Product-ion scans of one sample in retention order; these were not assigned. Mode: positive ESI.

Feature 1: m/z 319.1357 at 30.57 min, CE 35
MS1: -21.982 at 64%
157.039 / 100
301.185 / 59
185.056 / 5
291.328 / 4
313.308 / 3
231.198 / 3

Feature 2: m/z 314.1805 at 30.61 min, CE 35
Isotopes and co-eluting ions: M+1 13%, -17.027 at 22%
135.005 / 100
296.581 / 33
295.426 / 4

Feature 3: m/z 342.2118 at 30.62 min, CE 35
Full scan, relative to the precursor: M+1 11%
134.997 / 100
117.107 / 2

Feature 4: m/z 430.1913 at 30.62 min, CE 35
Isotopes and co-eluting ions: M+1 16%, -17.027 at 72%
338.844 / 100
320.863 / 61
320.182 / 10
162.943 / 10
412.798 / 6
236.990 / 4
303.070 / 4
145.054 / 3
412.022 / 3
356.058 / 2

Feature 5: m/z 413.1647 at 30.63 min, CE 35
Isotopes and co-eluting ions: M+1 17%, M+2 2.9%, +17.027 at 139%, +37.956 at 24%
404.038 / 100
395.225 / 99
280.831 / 90
367.172 / 48
338.166 / 32
377.163 / 26
382.822 / 19
321.006 / 19
347.050 / 17
406.985 / 16

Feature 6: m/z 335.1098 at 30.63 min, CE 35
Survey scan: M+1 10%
317.158 / 100
173.158 / 50
299.207 / 32
269.080 / 8
300.938 / 8
250.071 / 7
126.964 / 6
291.353 / 6
233.062 / 5
288.274 / 5

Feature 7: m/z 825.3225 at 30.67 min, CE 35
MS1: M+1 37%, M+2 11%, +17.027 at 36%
692.579 / 100
693.397 / 85
560.624 / 69
513.134 / 65
377.141 / 52
413.254 / 50
662.305 / 43
498.669 / 43
781.296 / 42
645.021 / 41

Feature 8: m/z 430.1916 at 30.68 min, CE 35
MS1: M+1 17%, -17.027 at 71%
338.988 / 100
320.978 / 75
338.302 / 16
320.105 / 12
162.956 / 11
412.654 / 10
237.029 / 5
303.088 / 4
144.946 / 3

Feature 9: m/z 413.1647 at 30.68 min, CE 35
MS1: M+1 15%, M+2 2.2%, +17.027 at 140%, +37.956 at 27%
280.756 / 100
395.189 / 62
338.968 / 40
320.988 / 27
251.150 / 24
377.235 / 15
383.726 / 14
385.161 / 13
394.153 / 12
387.312 / 11

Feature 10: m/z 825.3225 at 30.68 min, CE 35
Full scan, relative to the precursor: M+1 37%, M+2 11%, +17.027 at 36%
760.354 / 100
693.323 / 61
782.346 / 58
622.634 / 56
636.543 / 49
528.112 / 48
349.333 / 33
690.536 / 31
536.231 / 30
691.555 / 29

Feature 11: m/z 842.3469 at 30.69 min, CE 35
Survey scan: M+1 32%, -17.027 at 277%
709.396 / 100
677.719 / 58
726.597 / 54
824.292 / 53
620.620 / 32
792.412 / 32
535.122 / 24
626.528 / 24
578.389 / 23
680.014 / 22

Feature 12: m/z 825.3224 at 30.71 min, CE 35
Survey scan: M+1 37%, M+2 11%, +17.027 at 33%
692.350 / 100
693.779 / 74
639.266 / 58
552.154 / 56
348.737 / 49
661.196 / 48
602.904 / 43
735.245 / 36
395.443 / 28
591.843 / 27

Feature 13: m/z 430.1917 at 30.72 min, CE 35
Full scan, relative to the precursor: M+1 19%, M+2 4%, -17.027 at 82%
339.052 / 100
320.909 / 73
338.378 / 23
320.295 / 16
412.733 / 11
162.919 / 11
236.970 / 7
303.023 / 5
144.972 / 3
394.819 / 2

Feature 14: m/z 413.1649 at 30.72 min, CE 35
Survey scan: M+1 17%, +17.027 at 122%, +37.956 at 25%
280.815 / 100
395.277 / 35
251.108 / 31
320.893 / 20
339.069 / 18
394.245 / 9
279.701 / 8
367.006 / 8
118.993 / 6
338.373 / 5

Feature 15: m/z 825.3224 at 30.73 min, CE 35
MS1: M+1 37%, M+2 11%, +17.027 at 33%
693.323 / 100
739.533 / 60
697.164 / 31
377.110 / 31
535.036 / 23
650.159 / 22
670.336 / 20
476.080 / 19
604.418 / 19
692.337 / 18

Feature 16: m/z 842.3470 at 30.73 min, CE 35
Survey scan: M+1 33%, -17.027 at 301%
577.247 / 100
751.850 / 41
491.373 / 36
620.299 / 31
825.017 / 28
713.140 / 26
566.251 / 22
578.576 / 21
378.269 / 21
691.510 / 21

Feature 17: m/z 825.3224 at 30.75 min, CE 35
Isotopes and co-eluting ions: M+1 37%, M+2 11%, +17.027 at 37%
692.170 / 100
803.488 / 99
597.155 / 39
561.514 / 37
648.458 / 31
638.564 / 26
693.792 / 24
667.398 / 23
603.587 / 22
805.459 / 20

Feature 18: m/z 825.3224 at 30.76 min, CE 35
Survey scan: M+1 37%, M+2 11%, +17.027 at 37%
816.389 / 100
810.067 / 88
693.372 / 71
789.705 / 57
350.114 / 36
752.217 / 25
694.400 / 25
782.852 / 24
737.286 / 23
657.371 / 23

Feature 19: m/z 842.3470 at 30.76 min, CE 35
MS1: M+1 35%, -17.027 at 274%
798.967 / 100
647.820 / 66
445.378 / 61
535.555 / 60
710.544 / 56
709.395 / 50
430.270 / 43
526.348 / 38
309.264 / 36
619.296 / 31

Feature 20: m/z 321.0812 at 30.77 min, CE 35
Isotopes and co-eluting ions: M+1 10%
302.931 / 100
162.892 / 38
144.999 / 38
219.124 / 26
176.908 / 26
157.080 / 25
284.988 / 24
127.027 / 15
157.986 / 11
159.182 / 8

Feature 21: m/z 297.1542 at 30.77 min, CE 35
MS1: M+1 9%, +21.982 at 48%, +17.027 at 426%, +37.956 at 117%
279.196 / 100
261.319 / 36
251.245 / 32
269.224 / 26
250.306 / 24
271.719 / 23
249.240 / 17
253.152 / 13
259.235 / 13
285.837 / 11

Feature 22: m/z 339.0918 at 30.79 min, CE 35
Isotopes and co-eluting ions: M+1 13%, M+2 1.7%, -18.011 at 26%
321.032 / 100
320.381 / 37
162.904 / 26
302.884 / 12
158.976 / 8
144.928 / 7
284.829 / 3
295.043 / 3
251.084 / 3
330.373 / 2

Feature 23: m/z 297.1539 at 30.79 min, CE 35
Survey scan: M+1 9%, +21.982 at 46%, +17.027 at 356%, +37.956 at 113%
279.174 / 100
255.084 / 31
265.224 / 19
240.772 / 14
258.844 / 13
135.034 / 12
237.068 / 11
224.247 / 11
189.233 / 11
253.198 / 10

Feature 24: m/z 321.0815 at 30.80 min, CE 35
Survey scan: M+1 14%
302.998 / 100
177.033 / 36
219.054 / 34
162.879 / 33
158.076 / 32
157.010 / 29
144.935 / 18
285.064 / 18
126.887 / 13
274.254 / 7

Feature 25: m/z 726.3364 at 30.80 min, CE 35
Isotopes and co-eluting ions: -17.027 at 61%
669.087 / 100
520.417 / 96
596.881 / 94
497.528 / 90
579.364 / 88
708.193 / 80
491.378 / 44
664.367 / 43
476.186 / 42
485.714 / 38

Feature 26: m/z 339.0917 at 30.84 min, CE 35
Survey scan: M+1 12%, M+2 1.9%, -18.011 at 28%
321.131 / 100
320.385 / 37
163.022 / 20
158.995 / 6
144.972 / 6
303.292 / 4
284.898 / 3
297.162 / 3
251.242 / 2
127.036 / 2

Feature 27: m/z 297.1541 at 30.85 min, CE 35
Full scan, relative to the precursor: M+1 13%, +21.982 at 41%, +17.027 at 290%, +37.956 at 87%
279.146 / 100
281.902 / 49
269.243 / 25
251.194 / 22
253.211 / 21
265.132 / 19
266.141 / 18
134.963 / 17
255.218 / 16
110.966 / 14

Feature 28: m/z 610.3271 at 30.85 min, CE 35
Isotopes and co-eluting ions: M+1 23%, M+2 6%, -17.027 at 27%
478.372 / 100
434.353 / 46
463.267 / 39
592.261 / 34
574.622 / 32
467.804 / 31
520.223 / 30
319.839 / 20
430.007 / 18
544.129 / 18

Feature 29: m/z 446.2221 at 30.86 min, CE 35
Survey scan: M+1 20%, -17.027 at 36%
135.027 / 100
296.711 / 46
428.379 / 6
295.164 / 6
295.894 / 5
427.342 / 2
259.952 / 2
429.108 / 2

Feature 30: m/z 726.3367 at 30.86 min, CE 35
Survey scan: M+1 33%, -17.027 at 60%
708.152 / 100
651.135 / 88
676.493 / 81
530.821 / 79
695.577 / 74
491.897 / 63
564.552 / 55
236.246 / 41
581.444 / 38
432.168 / 37

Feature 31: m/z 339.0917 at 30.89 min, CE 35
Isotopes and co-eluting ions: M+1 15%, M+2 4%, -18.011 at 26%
320.921 / 100
162.876 / 16
319.881 / 9
159.008 / 8
177.151 / 6
145.004 / 5
311.337 / 4
127.045 / 3
277.144 / 3
321.922 / 3

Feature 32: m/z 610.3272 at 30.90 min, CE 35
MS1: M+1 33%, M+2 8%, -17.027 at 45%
592.304 / 100
478.431 / 73
481.267 / 36
390.219 / 33
563.455 / 33
447.458 / 32
565.583 / 31
514.062 / 31
506.230 / 29
310.177 / 28

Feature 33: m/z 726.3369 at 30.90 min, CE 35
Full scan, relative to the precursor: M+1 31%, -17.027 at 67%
707.070 / 100
645.176 / 57
683.522 / 37
580.548 / 33
708.497 / 33
601.934 / 25
430.149 / 25
576.076 / 21
641.471 / 20
384.366 / 20

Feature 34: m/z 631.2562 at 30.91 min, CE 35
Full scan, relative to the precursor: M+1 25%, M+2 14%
613.275 / 100
612.262 / 87
583.781 / 77
556.599 / 73
455.197 / 72
498.200 / 70
587.628 / 64
454.286 / 61
351.191 / 58
350.432 / 54

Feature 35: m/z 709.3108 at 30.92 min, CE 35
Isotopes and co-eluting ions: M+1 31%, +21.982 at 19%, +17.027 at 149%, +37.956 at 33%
691.282 / 100
699.776 / 76
687.672 / 58
690.611 / 43
404.417 / 42
677.555 / 40
446.925 / 37
577.424 / 34
527.663 / 32
487.314 / 30

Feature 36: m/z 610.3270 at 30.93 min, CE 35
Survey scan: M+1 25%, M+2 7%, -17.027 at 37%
478.362 / 100
578.432 / 78
592.443 / 74
525.117 / 44
460.554 / 42
434.113 / 41
346.071 / 37
350.389 / 32
394.046 / 29
360.225 / 28

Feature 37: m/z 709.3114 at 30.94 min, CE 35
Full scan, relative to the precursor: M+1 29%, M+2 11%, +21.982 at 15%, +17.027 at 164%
664.670 / 100
533.149 / 96
675.718 / 51
700.310 / 46
650.457 / 42
382.320 / 41
584.694 / 38
691.378 / 37
404.171 / 37
690.481 / 32

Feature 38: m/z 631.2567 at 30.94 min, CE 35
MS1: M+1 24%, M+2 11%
613.410 / 100
454.144 / 73
527.388 / 56
467.089 / 46
335.222 / 33
611.965 / 33
455.264 / 31
468.864 / 31
424.499 / 25
595.310 / 25

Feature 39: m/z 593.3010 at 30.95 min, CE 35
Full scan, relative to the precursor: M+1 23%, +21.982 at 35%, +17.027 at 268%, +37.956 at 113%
512.346 / 100
561.204 / 70
431.263 / 64
584.071 / 54
494.782 / 50
574.624 / 49
531.779 / 46
320.975 / 46
406.348 / 46
419.351 / 44

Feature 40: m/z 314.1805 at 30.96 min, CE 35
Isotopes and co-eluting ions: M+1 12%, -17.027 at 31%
135.032 / 100
135.975 / 97
297.174 / 64
297.891 / 35
285.284 / 11
265.106 / 6
295.970 / 6
287.214 / 6
306.063 / 5
291.927 / 5

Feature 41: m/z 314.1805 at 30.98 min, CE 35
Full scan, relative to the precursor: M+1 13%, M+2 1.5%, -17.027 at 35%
134.982 / 100
295.825 / 7
117.054 / 2

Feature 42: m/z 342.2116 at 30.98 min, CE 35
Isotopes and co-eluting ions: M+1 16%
135.055 / 100
117.108 / 3

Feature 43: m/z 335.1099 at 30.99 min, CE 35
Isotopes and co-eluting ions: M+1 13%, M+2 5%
317.295 / 100
316.677 / 15
275.180 / 14
289.269 / 13
325.966 / 12
173.082 / 11
299.117 / 7
287.171 / 3
172.013 / 3
247.034 / 3

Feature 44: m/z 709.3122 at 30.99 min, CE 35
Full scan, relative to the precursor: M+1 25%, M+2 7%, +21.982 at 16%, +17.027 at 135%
680.194 / 100
691.363 / 79
660.765 / 49
527.681 / 35
542.339 / 29
533.370 / 29
458.923 / 27
473.298 / 25
447.309 / 23
659.600 / 18

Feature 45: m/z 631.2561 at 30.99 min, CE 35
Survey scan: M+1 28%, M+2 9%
613.088 / 100
542.575 / 85
424.419 / 81
335.155 / 62
467.048 / 54
565.722 / 36
614.780 / 33
455.407 / 31
612.072 / 27
516.311 / 26

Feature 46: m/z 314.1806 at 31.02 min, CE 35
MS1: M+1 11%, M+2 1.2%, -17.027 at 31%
134.987 / 100
295.926 / 6
295.211 / 2

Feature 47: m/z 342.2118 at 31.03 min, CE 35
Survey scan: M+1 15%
135.031 / 100
117.061 / 2

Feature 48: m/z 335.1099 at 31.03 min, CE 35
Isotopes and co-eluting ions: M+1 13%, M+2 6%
317.199 / 100
299.143 / 4
318.245 / 4
172.946 / 4
261.848 / 3
179.968 / 3
289.219 / 3
233.261 / 2

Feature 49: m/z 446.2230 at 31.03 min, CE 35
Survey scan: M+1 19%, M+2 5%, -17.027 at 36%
135.004 / 100
296.734 / 48
266.819 / 17
428.469 / 8
295.908 / 7
429.128 / 4
260.144 / 3
295.061 / 3
284.115 / 3

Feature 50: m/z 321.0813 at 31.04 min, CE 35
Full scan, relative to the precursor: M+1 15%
303.187 / 100
219.148 / 66
162.991 / 52
177.070 / 48
144.983 / 35
158.142 / 27
275.103 / 20
127.053 / 15
284.910 / 12
159.032 / 9

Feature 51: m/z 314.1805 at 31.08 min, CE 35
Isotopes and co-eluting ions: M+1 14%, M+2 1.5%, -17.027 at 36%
134.951 / 100
296.716 / 24
296.105 / 9

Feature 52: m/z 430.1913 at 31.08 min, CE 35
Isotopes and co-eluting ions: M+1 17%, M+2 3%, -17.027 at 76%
339.022 / 100
321.007 / 71
338.390 / 27
320.398 / 27
162.890 / 9
412.807 / 8
236.891 / 7
303.068 / 4
145.028 / 3
356.120 / 3

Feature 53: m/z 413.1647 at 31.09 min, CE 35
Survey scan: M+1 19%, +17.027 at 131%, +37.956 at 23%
338.923 / 100
394.793 / 100
325.292 / 96
395.443 / 85
367.280 / 53
251.016 / 49
369.393 / 48
321.315 / 45
338.054 / 34
289.278 / 32

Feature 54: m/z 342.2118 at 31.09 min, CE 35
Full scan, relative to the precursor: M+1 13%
134.974 / 100
323.978 / 3
307.107 / 3
116.942 / 3

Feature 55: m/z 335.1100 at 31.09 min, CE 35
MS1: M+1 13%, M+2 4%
317.251 / 100
299.154 / 7
289.143 / 5
326.228 / 5
273.170 / 3
247.051 / 3
232.914 / 2
272.109 / 2
300.152 / 2

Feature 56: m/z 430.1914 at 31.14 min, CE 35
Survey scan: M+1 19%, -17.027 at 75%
338.990 / 100
320.927 / 69
338.255 / 17
320.282 / 14
162.925 / 10
302.851 / 8
144.859 / 4
237.101 / 4
391.246 / 3
400.321 / 3

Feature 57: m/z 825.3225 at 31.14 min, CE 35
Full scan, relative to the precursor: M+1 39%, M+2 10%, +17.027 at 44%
693.486 / 100
692.435 / 77
561.095 / 27
788.598 / 23
735.380 / 22
509.427 / 20
713.684 / 15
807.776 / 11
490.175 / 11
565.366 / 11

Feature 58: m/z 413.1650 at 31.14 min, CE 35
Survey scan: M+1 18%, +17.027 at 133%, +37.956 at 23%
395.242 / 100
394.393 / 96
338.981 / 75
325.216 / 54
404.053 / 54
280.730 / 41
367.002 / 34
383.125 / 30
323.116 / 28
377.182 / 28

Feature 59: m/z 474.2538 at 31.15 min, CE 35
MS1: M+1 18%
135.060 / 100
456.014 / 28
296.771 / 25
342.147 / 17
266.767 / 17
430.309 / 12
208.157 / 11
311.210 / 10
438.274 / 8
177.996 / 8

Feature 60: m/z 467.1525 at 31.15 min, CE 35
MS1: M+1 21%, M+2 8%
363.147 / 100
335.265 / 79
449.058 / 56
430.309 / 50
448.130 / 48
457.515 / 44
304.315 / 39
305.218 / 31
334.198 / 31
315.367 / 21

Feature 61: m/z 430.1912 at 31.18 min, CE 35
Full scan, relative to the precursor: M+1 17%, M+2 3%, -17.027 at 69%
338.839 / 100
320.949 / 57
320.326 / 18
162.991 / 8
412.768 / 7
391.193 / 6
236.859 / 5
303.168 / 3
412.151 / 3
144.919 / 2

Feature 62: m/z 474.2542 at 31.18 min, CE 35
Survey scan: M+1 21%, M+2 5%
135.063 / 100
267.005 / 25
429.252 / 24
455.752 / 15
296.790 / 14
311.915 / 13
430.315 / 12
178.160 / 11
342.184 / 11
377.391 / 10

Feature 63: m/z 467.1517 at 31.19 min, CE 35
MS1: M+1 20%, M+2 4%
363.301 / 100
448.272 / 60
335.146 / 47
449.233 / 33
402.970 / 33
381.229 / 30
364.307 / 25
431.256 / 23
303.102 / 20
407.124 / 19

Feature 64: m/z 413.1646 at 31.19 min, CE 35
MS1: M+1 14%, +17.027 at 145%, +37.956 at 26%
395.200 / 100
281.164 / 34
403.830 / 30
251.049 / 26
337.151 / 16
317.156 / 15
371.986 / 13
233.069 / 13
250.168 / 12
339.006 / 12

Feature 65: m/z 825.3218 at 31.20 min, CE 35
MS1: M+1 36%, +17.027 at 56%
692.507 / 100
693.489 / 89
271.136 / 38
805.338 / 31
751.967 / 29
613.053 / 22
656.163 / 19
758.869 / 19
807.129 / 16
745.756 / 15

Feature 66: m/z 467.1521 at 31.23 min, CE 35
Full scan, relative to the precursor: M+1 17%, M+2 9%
449.216 / 100
447.895 / 90
363.285 / 68
381.214 / 56
431.154 / 45
335.297 / 44
429.152 / 38
457.654 / 34
392.799 / 34
337.742 / 32

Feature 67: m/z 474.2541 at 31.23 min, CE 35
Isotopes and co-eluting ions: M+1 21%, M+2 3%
135.060 / 100
456.263 / 27
296.778 / 22
342.131 / 20
312.167 / 16
463.169 / 11
430.274 / 10
455.140 / 10
178.108 / 10
207.879 / 9

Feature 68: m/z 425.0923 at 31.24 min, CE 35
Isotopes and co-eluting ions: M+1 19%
262.096 / 100
407.179 / 51
406.315 / 37
389.021 / 24
231.107 / 15
263.178 / 11
248.935 / 8
381.219 / 8
379.124 / 6
245.138 / 6

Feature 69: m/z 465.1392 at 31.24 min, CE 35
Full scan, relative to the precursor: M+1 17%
302.970 / 100
447.248 / 71
446.465 / 26
418.948 / 25
344.236 / 19
285.138 / 17
333.115 / 16
177.014 / 14
421.315 / 13
420.284 / 12

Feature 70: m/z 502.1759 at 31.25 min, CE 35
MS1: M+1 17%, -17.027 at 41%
424.929 / 100
406.945 / 68
389.074 / 41
231.054 / 25
249.027 / 17
424.254 / 17
291.049 / 14
303.084 / 12
406.329 / 11
321.077 / 7

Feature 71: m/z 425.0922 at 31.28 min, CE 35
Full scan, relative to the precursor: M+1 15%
262.131 / 100
407.159 / 70
406.332 / 31
389.084 / 22
302.768 / 14
263.170 / 13
231.045 / 11
248.719 / 9
388.310 / 7
379.217 / 5

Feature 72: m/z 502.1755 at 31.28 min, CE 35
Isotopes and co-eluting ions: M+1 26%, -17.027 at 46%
424.780 / 100
407.091 / 50
388.984 / 25
230.978 / 23
406.422 / 17
291.004 / 14
249.089 / 11
302.883 / 10
320.997 / 5
261.010 / 5

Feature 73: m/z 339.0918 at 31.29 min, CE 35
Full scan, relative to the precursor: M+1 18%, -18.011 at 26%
321.122 / 100
234.981 / 20
176.979 / 19
303.157 / 13
293.170 / 12
311.290 / 12
176.187 / 11
159.141 / 11
322.021 / 9
276.963 / 8

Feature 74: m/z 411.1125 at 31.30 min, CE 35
393.208 / 100
392.327 / 36
375.183 / 31
214.164 / 29
249.139 / 21
212.988 / 19
231.203 / 17
365.290 / 14
184.982 / 12
394.249 / 10

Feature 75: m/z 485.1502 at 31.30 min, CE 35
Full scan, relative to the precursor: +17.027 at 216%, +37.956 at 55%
309.208 / 100
447.689 / 53
441.303 / 51
281.255 / 33
280.133 / 32
466.668 / 31
467.374 / 29
347.032 / 17
351.097 / 15
305.196 / 15

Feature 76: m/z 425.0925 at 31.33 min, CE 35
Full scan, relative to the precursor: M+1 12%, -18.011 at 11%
407.116 / 100
262.178 / 83
406.429 / 73
389.123 / 34
263.151 / 21
303.078 / 20
248.768 / 19
230.915 / 18
381.134 / 10
277.135 / 10

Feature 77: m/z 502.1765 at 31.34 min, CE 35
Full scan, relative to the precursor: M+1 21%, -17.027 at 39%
424.821 / 100
407.009 / 56
388.965 / 36
290.975 / 20
231.041 / 20
248.870 / 20
302.930 / 12
406.293 / 11
320.790 / 7
424.102 / 6

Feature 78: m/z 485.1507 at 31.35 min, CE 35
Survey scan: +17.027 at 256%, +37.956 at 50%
309.186 / 100
280.103 / 35
441.217 / 30
281.188 / 29
467.210 / 25
203.007 / 16
447.751 / 15
305.101 / 14
379.181 / 14
347.056 / 13

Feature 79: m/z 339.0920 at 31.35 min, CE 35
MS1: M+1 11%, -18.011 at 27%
320.976 / 100
176.912 / 20
159.074 / 13
162.957 / 7
302.871 / 7
235.155 / 6
293.125 / 5
123.040 / 5
330.068 / 5
188.918 / 3

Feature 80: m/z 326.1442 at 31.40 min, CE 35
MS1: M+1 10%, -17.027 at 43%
248.883 / 100
308.829 / 44
269.215 / 42
308.114 / 14
268.151 / 11
270.232 / 5
211.168 / 4
231.000 / 4
213.185 / 3
265.987 / 2

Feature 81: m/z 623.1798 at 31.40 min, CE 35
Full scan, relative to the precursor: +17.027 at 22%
429.062 / 100
604.240 / 75
411.002 / 63
605.019 / 63
541.612 / 43
481.245 / 38
615.011 / 34
493.851 / 32
587.224 / 31
241.232 / 31

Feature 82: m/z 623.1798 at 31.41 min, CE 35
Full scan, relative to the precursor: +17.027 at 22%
462.147 / 100
300.109 / 87
210.985 / 8
606.359 / 7
428.991 / 4
426.049 / 4
447.842 / 2

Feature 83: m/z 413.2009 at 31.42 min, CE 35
281.028 / 100
395.313 / 44
404.084 / 24
250.984 / 15
250.082 / 14
367.107 / 14
394.108 / 13
217.162 / 11
237.188 / 9
390.970 / 8

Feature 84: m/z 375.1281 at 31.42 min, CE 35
357.209 / 100
331.219 / 93
329.217 / 41
315.267 / 23
213.151 / 18
339.197 / 17
289.007 / 17
244.269 / 11
313.362 / 9
212.159 / 8

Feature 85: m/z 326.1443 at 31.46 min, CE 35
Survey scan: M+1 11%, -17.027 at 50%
248.875 / 100
308.704 / 56
269.153 / 24
231.109 / 5
268.236 / 4
211.077 / 3
270.245 / 2
266.154 / 2

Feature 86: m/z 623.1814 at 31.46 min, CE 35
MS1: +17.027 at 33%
605.308 / 100
429.068 / 82
411.189 / 45
604.365 / 44
569.144 / 41
460.864 / 40
563.215 / 37
556.734 / 36
393.298 / 34
606.408 / 33

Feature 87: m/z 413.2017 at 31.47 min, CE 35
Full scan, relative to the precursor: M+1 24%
280.977 / 100
395.166 / 51
394.099 / 23
251.093 / 18
250.140 / 15
367.069 / 12
401.154 / 10
404.944 / 9
199.180 / 8
232.836 / 8

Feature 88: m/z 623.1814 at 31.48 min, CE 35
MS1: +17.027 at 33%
300.134 / 100
462.141 / 78
211.022 / 10
606.174 / 7
605.518 / 5
571.851 / 4
426.132 / 3
463.231 / 3
428.979 / 3
552.481 / 3

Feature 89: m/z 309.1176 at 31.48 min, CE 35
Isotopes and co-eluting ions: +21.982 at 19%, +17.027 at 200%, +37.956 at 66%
291.241 / 100
248.831 / 47
290.287 / 39
263.125 / 30
179.013 / 24
221.044 / 21
262.329 / 20
180.109 / 14
292.211 / 12
202.947 / 11

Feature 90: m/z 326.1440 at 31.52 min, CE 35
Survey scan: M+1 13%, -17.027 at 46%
248.907 / 100
308.945 / 46
269.199 / 31
308.267 / 16
268.189 / 7
230.963 / 5
270.238 / 5
266.033 / 3
211.225 / 3

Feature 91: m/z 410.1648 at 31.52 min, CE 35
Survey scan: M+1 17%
212.972 / 100
123.023 / 43
375.151 / 39
392.276 / 18
280.153 / 16
295.043 / 16
374.414 / 13
281.174 / 13
364.171 / 11
195.128 / 10

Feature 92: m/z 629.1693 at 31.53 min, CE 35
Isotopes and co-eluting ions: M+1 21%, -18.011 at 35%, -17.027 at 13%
611.292 / 100
593.149 / 54
483.176 / 43
610.438 / 20
575.274 / 13
466.152 / 13
280.105 / 9
525.322 / 8
462.450 / 8
491.093 / 8

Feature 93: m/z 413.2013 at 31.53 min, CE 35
280.970 / 100
395.318 / 52
403.956 / 38
394.356 / 22
250.298 / 20
251.063 / 18
369.205 / 10
331.267 / 9
348.659 / 8
325.175 / 8

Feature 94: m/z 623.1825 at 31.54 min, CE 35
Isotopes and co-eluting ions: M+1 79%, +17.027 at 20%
429.082 / 100
562.397 / 81
605.367 / 66
604.708 / 63
460.131 / 38
588.220 / 30
564.889 / 30
483.437 / 28
313.207 / 26
490.893 / 25

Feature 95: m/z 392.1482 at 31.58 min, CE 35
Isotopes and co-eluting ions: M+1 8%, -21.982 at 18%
245.103 / 100
263.068 / 16
317.203 / 5
374.200 / 4

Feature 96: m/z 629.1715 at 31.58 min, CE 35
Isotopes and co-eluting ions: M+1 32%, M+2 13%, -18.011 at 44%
611.258 / 100
593.281 / 72
483.151 / 39
575.205 / 19
280.111 / 15
491.183 / 12
615.093 / 8
465.125 / 8
466.513 / 7
568.946 / 6

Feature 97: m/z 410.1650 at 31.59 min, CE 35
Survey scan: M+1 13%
213.085 / 100
122.936 / 39
375.245 / 31
392.240 / 22
281.066 / 20
195.016 / 15
364.163 / 13
279.140 / 12
280.138 / 12
294.955 / 9

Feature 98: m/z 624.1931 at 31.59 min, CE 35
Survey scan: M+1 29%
462.131 / 100
300.103 / 89
210.963 / 10
606.381 / 5
605.305 / 3
463.167 / 2

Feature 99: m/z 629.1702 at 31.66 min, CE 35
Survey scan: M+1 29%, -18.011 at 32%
611.265 / 100
483.164 / 73
593.202 / 40
280.023 / 21
575.323 / 17
610.136 / 15
465.193 / 9
490.769 / 7
390.205 / 5
518.824 / 5

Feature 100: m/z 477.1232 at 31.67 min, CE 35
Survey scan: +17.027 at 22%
229.035 / 100
459.143 / 64
458.336 / 59
306.252 / 43
193.054 / 21
329.234 / 15
419.114 / 14
314.072 / 12
347.240 / 11
328.310 / 10

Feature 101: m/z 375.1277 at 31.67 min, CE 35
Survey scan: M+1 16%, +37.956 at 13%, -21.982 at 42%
331.173 / 100
213.137 / 84
357.144 / 80
313.242 / 70
329.138 / 36
315.184 / 24
356.320 / 22
231.182 / 14
212.109 / 14
302.177 / 12

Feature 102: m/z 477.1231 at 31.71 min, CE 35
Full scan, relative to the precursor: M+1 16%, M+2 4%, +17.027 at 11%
229.026 / 100
459.181 / 64
458.174 / 44
329.220 / 34
306.176 / 16
328.280 / 12
193.131 / 11
346.387 / 8
347.104 / 8
357.293 / 7

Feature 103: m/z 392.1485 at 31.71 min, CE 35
245.126 / 100
263.112 / 16
347.180 / 7
317.166 / 5
348.190 / 5
374.277 / 3

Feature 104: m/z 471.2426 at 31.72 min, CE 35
339.038 / 100
176.997 / 32
141.085 / 12
159.092 / 10
453.233 / 9
458.990 / 9
427.401 / 8
461.861 / 7
309.260 / 7
431.405 / 5

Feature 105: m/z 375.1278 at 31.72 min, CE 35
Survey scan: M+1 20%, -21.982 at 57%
313.106 / 100
331.208 / 61
357.178 / 51
213.060 / 32
330.310 / 23
315.238 / 22
356.203 / 16
329.219 / 16
306.103 / 15
227.116 / 13

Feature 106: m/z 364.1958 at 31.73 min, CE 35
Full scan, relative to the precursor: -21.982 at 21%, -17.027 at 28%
167.128 / 100
185.036 / 78
346.267 / 51
345.128 / 28
130.901 / 28
139.093 / 27
201.090 / 25
121.104 / 20
149.131 / 19
202.105 / 17

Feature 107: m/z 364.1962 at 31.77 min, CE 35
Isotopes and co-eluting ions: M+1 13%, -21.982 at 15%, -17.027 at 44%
167.037 / 100
184.980 / 92
346.276 / 23
345.147 / 23
201.132 / 19
139.112 / 17
121.027 / 15
131.058 / 13
347.125 / 10
311.015 / 8

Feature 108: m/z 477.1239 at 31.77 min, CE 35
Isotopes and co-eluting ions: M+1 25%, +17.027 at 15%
229.013 / 100
459.169 / 69
458.313 / 43
329.157 / 43
306.214 / 24
327.290 / 15
419.229 / 13
431.163 / 12
347.191 / 12
328.159 / 12

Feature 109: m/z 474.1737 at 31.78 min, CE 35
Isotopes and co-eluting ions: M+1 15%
327.155 / 100
345.158 / 25
456.274 / 17
429.320 / 4
430.286 / 3
455.540 / 2

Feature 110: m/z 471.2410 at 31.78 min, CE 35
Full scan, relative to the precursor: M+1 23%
339.054 / 100
177.005 / 22
453.222 / 20
159.087 / 9
308.196 / 7
461.821 / 7
427.084 / 6
321.180 / 6
141.111 / 6
309.125 / 5

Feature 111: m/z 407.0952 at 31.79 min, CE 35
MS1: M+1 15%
363.149 / 100
389.266 / 4

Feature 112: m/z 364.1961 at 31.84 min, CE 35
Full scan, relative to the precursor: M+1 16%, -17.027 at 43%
167.100 / 100
185.050 / 77
139.058 / 29
347.138 / 18
121.076 / 14
346.130 / 10
310.990 / 9
201.075 / 8
345.022 / 6
148.934 / 6

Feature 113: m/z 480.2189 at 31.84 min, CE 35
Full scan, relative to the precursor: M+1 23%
395.156 / 100
377.263 / 54
248.111 / 10
333.158 / 5

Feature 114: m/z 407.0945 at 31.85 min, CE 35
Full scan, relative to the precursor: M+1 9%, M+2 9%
363.139 / 100
389.245 / 3
321.243 / 2

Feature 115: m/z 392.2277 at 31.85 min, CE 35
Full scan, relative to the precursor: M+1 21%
245.161 / 100
263.127 / 17
348.254 / 13
317.109 / 6
374.207 / 5
167.030 / 4

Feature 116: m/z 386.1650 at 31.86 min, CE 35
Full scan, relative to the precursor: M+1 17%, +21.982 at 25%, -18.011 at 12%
350.848 / 100
332.965 / 49
231.088 / 44
212.992 / 20
121.049 / 14
369.047 / 10
229.062 / 6
368.216 / 5
315.030 / 3
179.037 / 3

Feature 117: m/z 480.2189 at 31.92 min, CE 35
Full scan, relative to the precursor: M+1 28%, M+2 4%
395.154 / 100
377.295 / 50
248.221 / 10
333.235 / 5

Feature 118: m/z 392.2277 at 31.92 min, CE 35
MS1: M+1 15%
245.074 / 100
263.128 / 21
347.133 / 8
348.196 / 8
317.194 / 5
167.089 / 4
374.234 / 3

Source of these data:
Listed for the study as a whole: Petroselinum crispum, blank sample
MS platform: LTQ-FT (Thermo Fisher Scientific)
This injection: tissue: shoot; organism: Petroselinum crispum; treatment: cultivation shelf grown
Title: LC-MS analysis of parsley
